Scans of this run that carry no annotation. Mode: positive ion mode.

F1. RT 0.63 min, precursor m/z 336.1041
mass=77.0900, height=2
mass=88.0771, height=13
mass=138.0570, height=3
mass=336.1048, height=100

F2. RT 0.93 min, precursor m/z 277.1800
mass=86.0612, height=2
mass=87.0446, height=49
mass=88.0489, height=1
mass=130.0876, height=2
mass=149.0253, height=6
mass=158.0824, height=2
mass=172.0968, height=100
mass=173.0865, height=2
mass=173.1029, height=11
mass=213.9251, height=2
mass=222.1861, height=1
mass=225.9815, height=1
mass=234.0273, height=1
mass=253.8825, height=2

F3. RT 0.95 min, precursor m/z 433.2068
mass=83.0498, height=9
mass=111.0456, height=14
mass=113.0605, height=2
mass=127.0769, height=5
mass=129.0558, height=2
mass=152.9879, height=1
mass=155.0702, height=100
mass=156.0760, height=10
mass=166.9592, height=1
mass=173.0835, height=19
mass=217.1104, height=13
mass=261.1359, height=2
mass=389.1808, height=10
mass=390.1893, height=2
mass=421.8616, height=2
mass=433.2065, height=32

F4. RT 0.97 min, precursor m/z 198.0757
mass=84.9610, height=8
mass=88.9697, height=6
mass=100.0772, height=32
mass=106.9933, height=6
mass=122.0615, height=7
mass=123.0455, height=8
mass=124.0410, height=21
mass=125.0043, height=19
mass=125.9624, height=7
mass=128.9511, height=59
mass=130.0865, height=78
mass=131.0910, height=7
mass=135.9471, height=21
mass=140.0490, height=5
mass=140.0707, height=100
mass=141.0757, height=8
mass=146.9614, height=51
mass=151.0605, height=6
mass=153.9586, height=15
mass=158.0044, height=12
mass=158.9634, height=22
mass=166.0518, height=13
mass=170.0831, height=6
mass=174.9878, height=22
mass=176.9730, height=7
mass=179.0557, height=16
mass=194.9438, height=32
mass=198.0785, height=22

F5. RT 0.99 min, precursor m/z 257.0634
mass=89.0611, height=100
mass=100.0563, height=38
mass=116.9730, height=48
mass=123.1185, height=86
mass=163.9194, height=42
mass=217.9632, height=52

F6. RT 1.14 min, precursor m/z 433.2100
mass=83.0505, height=7
mass=90.9779, height=1
mass=98.0743, height=1
mass=101.0609, height=2
mass=111.0444, height=15
mass=113.0610, height=2
mass=127.0765, height=5
mass=129.0562, height=2
mass=155.0703, height=100
mass=156.0737, height=10
mass=173.0811, height=22
mass=174.0874, height=1
mass=191.1093, height=2
mass=217.1107, height=15
mass=261.1351, height=2
mass=297.2796, height=1
mass=303.1234, height=2
mass=346.1651, height=1
mass=372.4076, height=1
mass=389.1821, height=12
mass=391.3422, height=1
mass=433.2062, height=37

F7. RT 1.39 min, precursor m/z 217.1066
mass=83.0506, height=15
mass=85.0660, height=4
mass=87.0452, height=6
mass=101.0614, height=26
mass=111.0458, height=38
mass=116.9874, height=6
mass=127.0769, height=5
mass=129.0563, height=17
mass=134.9983, height=5
mass=144.1041, height=12
mass=146.0611, height=4
mass=155.0724, height=90
mass=156.0755, height=12
mass=157.0261, height=82
mass=158.0299, height=23
mass=158.0829, height=11
mass=158.9978, height=5
mass=172.0989, height=4
mass=172.9550, height=5
mass=173.0809, height=51
mass=178.0526, height=13
mass=190.9563, height=15
mass=193.9504, height=4
mass=194.9437, height=95
mass=195.9454, height=5
mass=199.0985, height=5
mass=212.9554, height=5
mass=217.1060, height=100

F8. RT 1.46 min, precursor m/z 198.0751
mass=84.9608, height=5
mass=88.9697, height=6
mass=100.0762, height=29
mass=102.0926, height=5
mass=106.0745, height=4
mass=106.9932, height=5
mass=122.0616, height=5
mass=123.0458, height=19
mass=124.9957, height=5
mass=125.0027, height=26
mass=125.9624, height=5
mass=128.9510, height=61
mass=130.0864, height=97
mass=131.0911, height=8
mass=135.9472, height=16
mass=140.0491, height=16
mass=140.0725, height=100
mass=141.0755, height=6
mass=146.9615, height=51
mass=151.0600, height=5
mass=153.9584, height=13
mass=158.0041, height=7
mass=158.9637, height=17
mass=174.9878, height=18
mass=179.0554, height=6
mass=180.0674, height=5
mass=194.9440, height=21
mass=198.0761, height=23

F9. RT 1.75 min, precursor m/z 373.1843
mass=85.0294, height=2
mass=89.0606, height=2
mass=110.0622, height=3
mass=119.0503, height=3
mass=133.0867, height=2
mass=147.0460, height=30
mass=148.0497, height=9
mass=150.0566, height=11
mass=166.0503, height=27
mass=170.2033, height=2
mass=177.0563, height=4
mass=178.0499, height=100
mass=191.1045, height=2
mass=194.0451, height=22
mass=195.1382, height=4
mass=196.0605, height=23
mass=199.0964, height=3
mass=201.0404, height=11
mass=203.0557, height=3
mass=204.1517, height=2
mass=293.3054, height=2
mass=327.2068, height=5
mass=328.3077, height=3
mass=371.3401, height=3
mass=373.1826, height=51

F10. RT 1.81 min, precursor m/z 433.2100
mass=83.0499, height=14
mass=85.0297, height=6
mass=89.0610, height=6
mass=111.0456, height=15
mass=127.0769, height=6
mass=129.0560, height=3
mass=133.0868, height=3
mass=149.0982, height=7
mass=153.0561, height=3
mass=155.0702, height=100
mass=156.0758, height=9
mass=167.0724, height=2
mass=173.0811, height=22
mass=177.0937, height=8
mass=179.0726, height=6
mass=191.1096, height=9
mass=193.0887, height=14
mass=209.1183, height=3
mass=209.1539, height=9
mass=217.1073, height=13
mass=219.1014, height=16
mass=237.0903, height=3
mass=237.1121, height=38
mass=261.1365, height=3
mass=385.7421, height=2
mass=389.1875, height=8
mass=390.1891, height=2
mass=433.2067, height=41

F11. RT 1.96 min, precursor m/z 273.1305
mass=86.0613, height=7
mass=87.0454, height=7
mass=100.0769, height=5
mass=105.8668, height=5
mass=123.1186, height=21
mass=136.9854, height=5
mass=150.1048, height=10
mass=178.0908, height=6
mass=232.9294, height=7
mass=250.9423, height=7
mass=273.1304, height=100

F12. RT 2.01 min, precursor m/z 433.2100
mass=83.0507, height=13
mass=85.0298, height=5
mass=89.0603, height=15
mass=111.0457, height=13
mass=125.0978, height=9
mass=127.0769, height=5
mass=133.0877, height=8
mass=135.0459, height=5
mass=149.0964, height=12
mass=153.0570, height=7
mass=155.0703, height=100
mass=156.0742, height=9
mass=167.0725, height=6
mass=173.0811, height=19
mass=177.0917, height=11
mass=179.0730, height=10
mass=191.1073, height=15
mass=191.1430, height=10
mass=193.0890, height=23
mass=208.0630, height=5
mass=209.1535, height=31
mass=217.1107, height=13
mass=219.1052, height=25
mass=227.1662, height=5
mass=237.1122, height=58
mass=238.1195, height=7
mass=389.1873, height=9
mass=433.2051, height=83

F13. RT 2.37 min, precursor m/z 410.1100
mass=83.0115, height=4
mass=95.0108, height=23
mass=96.0188, height=20
mass=97.0264, height=21
mass=107.0115, height=4
mass=113.0213, height=20
mass=114.0299, height=8
mass=125.0211, height=17
mass=127.0380, height=13
mass=128.0444, height=14
mass=141.0520, height=22
mass=155.0325, height=2
mass=156.0401, height=5
mass=157.0475, height=22
mass=158.0561, height=9
mass=169.0473, height=33
mass=185.0420, height=43
mass=186.0509, height=14
mass=200.0320, height=2
mass=201.0381, height=3
mass=203.0541, height=4
mass=204.1049, height=3
mass=216.0278, height=5
mass=218.0430, height=2
mass=231.0480, height=15
mass=334.4152, height=2
mass=379.0874, height=100
mass=380.0904, height=27

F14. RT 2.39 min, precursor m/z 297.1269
mass=105.0016, height=1
mass=107.0868, height=1
mass=123.1183, height=1
mass=130.9799, height=6
mass=133.0659, height=2
mass=148.9924, height=12
mass=159.0111, height=51
mass=160.0145, height=5
mass=161.0089, height=1
mass=177.0004, height=3
mass=177.0216, height=100
mass=178.0250, height=9
mass=179.0194, height=2
mass=252.0689, height=23
mass=253.0760, height=3

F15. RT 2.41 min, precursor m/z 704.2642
mass=96.0819, height=5
mass=110.0979, height=12
mass=138.0914, height=41
mass=166.0864, height=100
mass=167.0906, height=7
mass=184.0751, height=9
mass=281.0955, height=5
mass=295.1118, height=5
mass=299.1064, height=6
mass=311.1056, height=6
mass=327.1036, height=24
mass=339.0978, height=35
mass=340.1034, height=5
mass=341.1177, height=4
mass=359.1306, height=44
mass=360.1328, height=11
mass=371.1312, height=29
mass=372.1332, height=6
mass=418.1808, height=6
mass=446.1807, height=11
mass=464.1808, height=35
mass=465.1918, height=12
mass=474.1721, height=5
mass=492.1767, height=77
mass=493.1900, height=29
mass=506.1981, height=5
mass=524.2034, height=46
mass=525.2073, height=19

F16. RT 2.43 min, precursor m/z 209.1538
mass=81.0705, height=29
mass=83.0506, height=15
mass=85.0654, height=13
mass=93.0704, height=33
mass=95.0871, height=40
mass=97.0653, height=18
mass=99.0820, height=22
mass=105.0705, height=13
mass=107.0859, height=66
mass=109.0652, height=28
mass=109.1016, height=27
mass=121.0651, height=28
mass=121.1014, height=59
mass=123.0807, height=27
mass=125.0978, height=25
mass=131.0857, height=23
mass=133.1014, height=39
mass=135.0806, height=25
mass=145.1014, height=14
mass=147.1173, height=14
mass=149.0962, height=100
mass=149.1326, height=34
mass=151.1118, height=60
mass=153.0912, height=21
mass=163.1479, height=28
mass=173.1325, height=48
mass=191.1431, height=56
mass=209.1567, height=57

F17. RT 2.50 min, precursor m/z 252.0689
mass=87.0446, height=4
mass=88.9697, height=4
mass=105.0008, height=3
mass=130.9798, height=10
mass=148.9903, height=22
mass=149.9935, height=1
mass=159.0110, height=38
mass=160.0145, height=3
mass=161.0067, height=1
mass=172.0968, height=9
mass=177.0216, height=100
mass=178.0248, height=8
mass=179.0162, height=3
mass=186.1122, height=1
mass=252.0679, height=1

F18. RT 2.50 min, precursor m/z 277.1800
mass=86.0607, height=4
mass=87.0446, height=58
mass=88.0488, height=2
mass=111.0451, height=1
mass=130.0879, height=2
mass=149.0251, height=2
mass=155.0703, height=4
mass=158.0813, height=10
mass=172.0968, height=100
mass=173.0835, height=3
mass=173.1026, height=11
mass=202.1092, height=1
mass=232.1217, height=3
mass=261.1332, height=5

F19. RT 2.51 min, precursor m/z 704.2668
mass=108.0819, height=5
mass=110.0979, height=6
mass=120.0821, height=6
mass=136.0773, height=4
mass=138.0932, height=33
mass=166.0863, height=100
mass=167.0915, height=15
mass=281.0957, height=5
mass=283.1097, height=7
mass=295.1104, height=5
mass=311.1065, height=6
mass=327.1028, height=24
mass=339.1035, height=32
mass=340.1051, height=5
mass=353.1223, height=4
mass=359.1235, height=40
mass=360.1346, height=5
mass=371.1235, height=30
mass=418.1843, height=7
mass=446.1775, height=6
mass=447.1783, height=6
mass=464.1815, height=30
mass=465.1963, height=5
mass=492.1776, height=65
mass=493.1251, height=4
mass=493.1896, height=24
mass=524.2039, height=43
mass=525.2142, height=16

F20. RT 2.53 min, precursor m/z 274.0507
mass=123.1167, height=1
mass=246.0194, height=100
mass=247.0226, height=16
mass=248.0146, height=5
mass=264.0313, height=1
mass=274.0506, height=54

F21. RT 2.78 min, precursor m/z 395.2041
mass=395.1332, height=3
mass=395.1553, height=4
mass=395.2038, height=100

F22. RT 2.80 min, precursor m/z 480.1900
mass=81.0714, height=1
mass=85.0299, height=3
mass=94.9789, height=1
mass=109.1020, height=1
mass=131.9329, height=1
mass=198.0829, height=1
mass=203.1293, height=1
mass=234.8658, height=1
mass=256.7715, height=1
mass=257.0722, height=1
mass=261.8886, height=1
mass=272.0915, height=45
mass=273.0946, height=11
mass=300.0558, height=1
mass=300.0865, height=20
mass=301.0950, height=5
mass=317.0648, height=8
mass=318.0669, height=5
mass=318.1028, height=3
mass=318.1364, height=4
mass=319.0731, height=1
mass=319.1064, height=1
mass=348.1073, height=1
mass=480.1839, height=100

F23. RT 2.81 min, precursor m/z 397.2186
mass=85.0294, height=71
mass=123.1176, height=100
mass=133.1459, height=69
mass=197.1175, height=63
mass=202.1094, height=99
mass=345.0550, height=76

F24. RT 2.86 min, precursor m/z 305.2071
mass=81.0713, height=4
mass=85.0298, height=8
mass=86.0612, height=1
mass=87.0455, height=9
mass=90.9777, height=2
mass=96.0135, height=1
mass=97.0297, height=1
mass=99.0447, height=3
mass=101.0601, height=61
mass=102.0643, height=2
mass=103.0405, height=13
mass=123.1184, height=5
mass=127.0406, height=12
mass=130.0877, height=1
mass=143.0963, height=1
mass=145.0508, height=2
mass=155.0721, height=2
mass=174.1679, height=1
mass=186.1124, height=100
mass=187.1187, height=9
mass=200.1312, height=8
mass=202.1094, height=1
mass=205.0718, height=1
mass=271.0847, height=1
mass=289.1429, height=1

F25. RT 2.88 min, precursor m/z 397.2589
mass=86.0117, height=1
mass=111.0457, height=1
mass=113.0972, height=1
mass=129.0572, height=1
mass=145.0508, height=1
mass=245.9121, height=1
mass=367.2484, height=1
mass=397.2570, height=100

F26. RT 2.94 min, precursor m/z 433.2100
mass=81.0711, height=2
mass=83.0497, height=8
mass=87.0454, height=5
mass=98.0647, height=1
mass=101.0610, height=2
mass=109.0668, height=1
mass=111.0456, height=11
mass=113.0605, height=1
mass=123.1177, height=2
mass=127.0764, height=4
mass=129.0558, height=3
mass=139.1151, height=1
mass=143.0959, height=2
mass=155.0702, height=100
mass=156.0741, height=8
mass=173.0809, height=21
mass=181.0526, height=2
mass=199.0989, height=2
mass=202.1097, height=2
mass=217.1068, height=15
mass=261.1355, height=1
mass=290.9465, height=1
mass=299.0589, height=2
mass=345.1574, height=1
mass=389.1815, height=9
mass=390.1848, height=1
mass=392.8443, height=1
mass=433.2068, height=38

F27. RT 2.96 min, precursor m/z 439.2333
mass=85.0055, height=3
mass=97.1034, height=3
mass=109.1021, height=3
mass=157.0894, height=3
mass=201.1150, height=19
mass=203.0555, height=6
mass=259.1691, height=7
mass=261.1866, height=13
mass=377.2240, height=3
mass=439.2319, height=100

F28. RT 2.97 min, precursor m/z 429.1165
mass=81.0711, height=6
mass=100.0774, height=19
mass=106.0476, height=4
mass=123.1182, height=10
mass=156.1409, height=5
mass=175.8214, height=5
mass=185.0438, height=5
mass=216.1255, height=7
mass=249.0562, height=24
mass=267.0674, height=20
mass=292.1942, height=6
mass=299.0545, height=43
mass=313.0757, height=6
mass=321.0613, height=16
mass=327.0540, height=6
mass=329.0704, height=9
mass=367.0858, height=8
mass=395.0817, height=18
mass=413.0961, height=23
mass=429.1140, height=100

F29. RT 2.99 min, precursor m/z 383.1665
mass=123.1185, height=24
mass=143.0958, height=7
mass=201.0370, height=60
mass=202.1091, height=12
mass=337.1672, height=21
mass=380.3725, height=6
mass=383.1664, height=100

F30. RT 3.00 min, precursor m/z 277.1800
mass=86.0616, height=3
mass=87.0446, height=56
mass=88.0488, height=3
mass=95.0871, height=1
mass=105.0712, height=2
mass=109.1026, height=1
mass=125.0971, height=2
mass=146.0984, height=4
mass=149.0232, height=5
mass=158.0811, height=7
mass=172.0760, height=3
mass=172.0968, height=100
mass=173.1003, height=10
mass=215.1280, height=7
mass=232.1216, height=2
mass=259.1585, height=3

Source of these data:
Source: Zea mays
Acquired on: Q-Exactive
Method: Q-Exactive LC-MS/MS
Health: healthy
Title: 3D-Maize I
Tags: Maize, Metabolomics, LC-MS/MS
